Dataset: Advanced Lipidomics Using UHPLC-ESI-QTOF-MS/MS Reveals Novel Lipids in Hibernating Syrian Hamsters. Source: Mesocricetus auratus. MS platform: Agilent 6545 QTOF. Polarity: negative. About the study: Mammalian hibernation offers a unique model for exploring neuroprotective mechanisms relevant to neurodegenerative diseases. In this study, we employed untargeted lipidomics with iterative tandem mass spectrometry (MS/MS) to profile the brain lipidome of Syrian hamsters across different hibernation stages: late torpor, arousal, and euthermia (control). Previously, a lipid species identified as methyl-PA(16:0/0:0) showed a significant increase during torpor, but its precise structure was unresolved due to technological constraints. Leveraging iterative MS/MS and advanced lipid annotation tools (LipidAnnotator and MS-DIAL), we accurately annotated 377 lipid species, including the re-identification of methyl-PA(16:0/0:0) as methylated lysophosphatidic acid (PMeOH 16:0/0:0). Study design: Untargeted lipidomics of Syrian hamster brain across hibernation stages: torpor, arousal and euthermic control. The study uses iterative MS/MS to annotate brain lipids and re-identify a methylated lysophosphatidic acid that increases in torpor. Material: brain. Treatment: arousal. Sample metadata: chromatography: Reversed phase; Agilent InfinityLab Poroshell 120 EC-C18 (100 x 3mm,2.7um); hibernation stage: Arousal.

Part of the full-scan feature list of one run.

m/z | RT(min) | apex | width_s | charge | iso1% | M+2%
926.512 | 7.63 | 7.5e3 | 7 | 1 | 56 | 21
850.571 | 7.71 | 2.0e4 | 8 | 1 | 50 | 16
840.576 | 7.73 | 8.8e4 | 7 | 1 | 46 | 12
810.527 | 7.73 | 8.1e3 | 19 | 1 | 49 | 19
1004.581 | 7.73 | 6.5e3 | 9 | 1 | 56 | 26
922.578 | 7.74 | 1.7e4 | 8 | 1 | 52 | 17
876.586 | 7.81 | 1.5e4 | 7 | 1 | 55 | 20
788.523 | 7.81 | 7.6e4 | 8 | 1 | 45 | 13
870.525 | 7.83 | 1.1e4 | 8 | 1 | 51 | 22
381.373 | 7.89 | 8.2e3 | 34 | - | - | -
866.590 | 7.95 | 1.8e4 | 10 | 1 | 53 | 16
816.575 | 7.96 | 3.9e4 | 9 | 1 | 50 | 13
738.508 | 7.96 | 9.9e4 | 7 | 1 | 41 | 8
898.578 | 7.96 | 8.8e3 | 10 | 1 | 51 | -
714.506 | 7.96 | 8.5e3 | 9 | 1 | 40 | 11
820.510 | 7.97 | 1.5e4 | 8 | 1 | 46 | 13
687.496 | 7.97 | 7.9e3 | 7 | 1 | 46 | -
795.529 | 8.00 | 7.6e3 | 7 | 1 | 54 | 21
834.576 | 8.06 | 3.2e4 | 7 | 1 | 47 | 16
902.602 | 8.13 | 8.6e3 | 7 | 1 | 54 | 19
860.592 | 8.14 | 1.8e4 | 7 | 1 | 47 | 16
842.590 | 8.17 | 6.0e3 | 10 | 1 | 50 | -
928.528 | 8.18 | 7.3e3 | 10 | 1 | 56 | 17
764.523 | 8.19 | 1.1e5 | 9 | 1 | 40 | 11
846.525 | 8.19 | 1.9e4 | 9 | 1 | 43 | -
821.544 | 8.20 | 1.0e4 | 9 | 1 | 44 | 19
852.587 | 8.35 | 9.3e3 | 7 | 1 | 49 | 28
740.522 | 8.42 | 9.7e3 | 10 | 1 | 47 | 13
473.400 | 8.44 | 1.5e5 | 10 | 1 | 30 | 5
886.607 | 8.49 | 2.7e4 | 7 | 1 | 53 | 16
828.515 | 8.49 | 2.0e4 | 8 | - | - | -
910.518 | 8.49 | 7.9e3 | 8 | 1 | 55 | 18
746.513 | 8.50 | 1.4e5 | 8 | 1 | 46 | 10
829.518 | 8.51 | 9.3e3 | 9 | - | - | -
863.564 | 8.60 | 1.2e4 | 10 | 1 | 49 | -
772.528 | 8.70 | 1.0e5 | 10 | 1 | 45 | 11
854.531 | 8.70 | 1.6e4 | 10 | - | - | -
936.533 | 8.70 | 6.1e3 | 11 | 1 | 63 | 20
836.592 | 8.72 | 1.9e4 | 8 | 1 | 45 | 16
828.599 | 8.74 | 1.2e4 | 7 | 1 | 44 | 17
742.583 | 8.75 | 6.7e4 | 8 | 1 | 45 | 11
778.559 | 8.75 | 2.1e4 | 8 | 1 | 46 | 37
855.534 | 8.75 | 7.9e3 | 11 | - | - | -
805.579 | 8.75 | 3.0e4 | 6 | 1 | 45 | 15
856.575 | 8.75 | 8.8e3 | 7 | 1 | 50 | 16
802.604 | 8.76 | 1.5e4 | 9 | 1 | 47 | 16
862.607 | 8.80 | 6.5e3 | 8 | 1 | 56 | -
940.000 | 8.83 | 2.2e4 | 101 | - | - | -
748.527 | 8.84 | 7.7e3 | 8 | 1 | 53 | -
118.924 | 8.85 | 1.5e4 | 58 | - | - | -
599.500 | 8.91 | 5.3e4 | 7 | 1 | 36 | 8
572.480 | 8.91 | 2.3e4 | 7 | 1 | 34 | 31
596.526 | 8.92 | 2.1e5 | 8 | 1 | 34 | 7
650.497 | 8.92 | 1.9e4 | 8 | 1 | 42 | 9
622.519 | 8.92 | 1.0e4 | 8 | 1 | 36 | 8
722.513 | 8.93 | 8.6e4 | 9 | 1 | 42 | 9
536.504 | 8.93 | 1.4e4 | 9 | 1 | 31 | 8
804.515 | 8.93 | 1.3e4 | 8 | 1 | 52 | 16
698.512 | 8.98 | 7.1e3 | 12 | - | - | -
953.617 | 9.00 | 1.1e4 | 7 | 1 | 47 | 17
871.615 | 9.01 | 2.4e4 | 8 | 1 | 46 | 14
789.613 | 9.02 | 1.5e5 | 7 | 1 | 45 | 10
874.579 | 9.10 | 3.9e4 | 11 | 1 | 45 | -
957.584 | 9.10 | 6.3e3 | 13 | 1 | 31 | -
792.576 | 9.10 | 2.3e5 | 10 | 1 | 43 | 10
956.581 | 9.12 | 1.3e4 | 12 | - | - | -
748.529 | 9.15 | 2.3e5 | 11 | 1 | 45 | 9
830.531 | 9.19 | 1.9e4 | 10 | 1 | 48 | 16
912.533 | 9.20 | 6.2e3 | 11 | - | - | -
395.389 | 9.24 | 9.1e3 | 26 | - | - | -
789.587 | 9.27 | 7.1e3 | 5 | 1 | 46 | 19
788.544 | 9.28 | 1.9e4 | 18 | 1 | 45 | -
762.564 | 9.28 | 6.3e3 | 8 | 1 | 51 | 42
892.606 | 9.30 | 2.0e4 | 8 | 1 | 54 | 22
786.609 | 9.30 | 3.7e4 | 9 | 1 | 45 | 13
726.588 | 9.32 | 9.3e3 | 9 | 1 | 45 | -
625.516 | 9.34 | 3.1e4 | 11 | 1 | 40 | -
598.496 | 9.35 | 2.0e4 | 10 | 1 | 41 | 36
562.520 | 9.35 | 4.3e4 | 9 | 1 | 34 | 8
648.535 | 9.35 | 1.4e4 | 11 | 1 | 34 | 10
676.512 | 9.36 | 2.7e4 | 11 | 1 | 41 | 10
622.543 | 9.37 | 8.5e5 | 9 | 1 | 39 | 8
901.597 | 9.38 | 3.1e4 | 16 | - | - | -
1578.166 | 9.39 | 6.8e3 | 10 | 1 | 100 | 49
579.393 | 9.39 | 6.3e3 | 57 | 1 | 46 | -
818.593 | 9.40 | 4.4e5 | 14 | 1 | 49 | 12
902.600 | 9.41 | 8.4e3 | 15 | 1 | 26 | -
900.594 | 9.43 | 6.7e4 | 15 | - | - | -
982.597 | 9.46 | 1.8e4 | 18 | 1 | 51 | -
766.538 | 9.47 | 1.4e4 | 9 | 1 | 55 | 14
724.527 | 9.51 | 8.0e3 | 12 | - | - | -
790.540 | 9.62 | 2.7e5 | 9 | 1 | 45 | 11
872.542 | 9.63 | 3.5e4 | 10 | 1 | 46 | 16
954.544 | 9.63 | 1.0e4 | 10 | 1 | 54 | -
878.602 | 9.65 | 4.1e4 | 8 | 1 | 49 | 17
793.553 | 9.65 | 6.1e3 | 17 | - | - | -
904.619 | 9.69 | 7.9e4 | 9 | 1 | 49 | 16
845.610 | 9.69 | 1.3e4 | 16 | 1 | 30 | -
844.606 | 9.71 | 2.7e4 | 16 | - | - | -
716.523 | 9.73 | 3.0e4 | 11 | 1 | 42 | 11
